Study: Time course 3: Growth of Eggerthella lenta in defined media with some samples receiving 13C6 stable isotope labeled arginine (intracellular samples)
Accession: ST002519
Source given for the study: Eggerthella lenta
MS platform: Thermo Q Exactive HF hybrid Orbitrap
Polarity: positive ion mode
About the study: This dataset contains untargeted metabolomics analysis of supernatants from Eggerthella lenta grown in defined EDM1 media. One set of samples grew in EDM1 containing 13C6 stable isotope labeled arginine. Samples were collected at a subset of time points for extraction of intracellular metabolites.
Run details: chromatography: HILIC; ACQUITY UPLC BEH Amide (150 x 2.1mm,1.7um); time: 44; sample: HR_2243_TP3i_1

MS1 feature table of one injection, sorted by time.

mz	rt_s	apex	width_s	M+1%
216.081	563	1.2e5	6	-
196.156	563	9.1e4	5	-
233.122	563	5.8e4	37	-
113.107	563	4.1e4	34	-
91.054	563	6.7e4	3	-
158.097	563	5.7e4	44	-
141.103	563	5.1e4	5	-
220.171	563	5.0e4	10	-
215.077	563	4.7e4	5	-
195.124	563	4.3e4	9	-
198.177	564	2.7e5	4	-
111.092	564	2.5e5	7	-
100.112	564	1.7e5	42	-
109.064	564	8.9e4	5	-
145.170	564	7.8e4	2	-
196.121	564	6.3e4	5	-
127.098	564	4.7e4	3	-
162.097	565	4.5e5	2	-
120.081	565	4.2e5	82	-
157.074	565	2.5e5	3	-
88.076	565	2.3e5	24	-
83.060	565	1.4e5	6	-
111.055	565	7.7e4	17	-
139.050	565	5.8e4	12	-
112.087	565	4.8e4	5	-
107.070	565	1.2e5	148	-
145.097	565	8.2e4	43	-
185.128	566	1.9e5	4	-
459.248	566	1.4e5	6	-
76.031	566	1.2e5	4	-
217.098	566	9.6e4	28	-
355.251	566	7.3e5	3	-
360.268	566	6.2e5	3	-
74.079	566	5.4e5	4	-
214.105	566	5.2e5	59	-
176.117	566	3.4e5	4	-
203.122	566	2.9e5	6	-
541.403	566	2.4e5	3	-
181.825	566	2.3e5	6	-
142.004	566	2.1e5	117	-
75.070	566	1.7e5	3	-
180.453	566	1.6e5	4	-
117.104	566	1.4e5	3	-
639.379	566	1.3e5	3	-
119.119	566	1.1e5	5	-
134.111	566	9.0e4	4	-
130.098	566	8.7e4	5	-
136.146	566	8.5e4	4	-
606.370	566	5.0e4	6	-
129.066	566	4.6e4	9	-
163.129	567	1.9e5	5	-
181.830	567	1.8e5	5	-
60.052	567	1.5e5	4	-
186.149	567	1.1e5	37	-
60.051	567	7.1e4	4	-
562.343	567	5.6e4	11	-
61.059	568	9.7e4	4	-
174.128	568	8.6e4	24	-
76.030	568	7.7e4	4	-
90.089	568	7.3e4	4	-
117.139	568	5.3e4	11	-
181.182	568	2.8e5	8	-
196.159	568	2.0e5	19	-
89.089	568	1.2e5	5	-
119.086	568	8.5e4	19	-
214.071	569	3.8e5	4	-
214.033	569	3.4e5	14	-
301.098	569	1.8e5	7	-
78.042	569	7.8e4	23	-
126.055	569	6.4e4	3	-
584.358	569	5.1e4	6	-
132.115	570	7.2e4	5	-
182.123	571	3.7e5	4	-
117.104	571	1.7e5	4	-
165.097	571	1.3e5	4	-
214.977	571	9.5e4	4	-
193.930	571	6.6e4	2	-
95.060	571	6.3e4	13	-
159.121	571	4.4e4	4	-
198.177	571	2.0e5	4	-
157.074	571	1.2e5	4	-
155.127	571	6.1e4	3	-
197.167	571	4.8e4	6	-
153.133	572	2.4e5	4	-
169.095	572	2.3e5	3	-
148.110	572	1.2e5	4	-
129.102	573	3.5e5	4	-
101.107	573	7.7e4	10	-
112.076	573	5.6e4	4	-
119.085	573	5.6e4	5	-
196.219	573	5.2e4	4	-
284.220	573	1.6e5	2	-
120.097	574	2.3e5	3	-
214.973	574	2.2e5	5	-
138.571	574	2.2e5	4	-
213.213	574	2.0e5	6	-
121.463	574	1.9e5	2	-
120.713	574	1.7e5	3	-
97.076	574	9.8e4	9	-
122.092	574	1.3e5	3	-
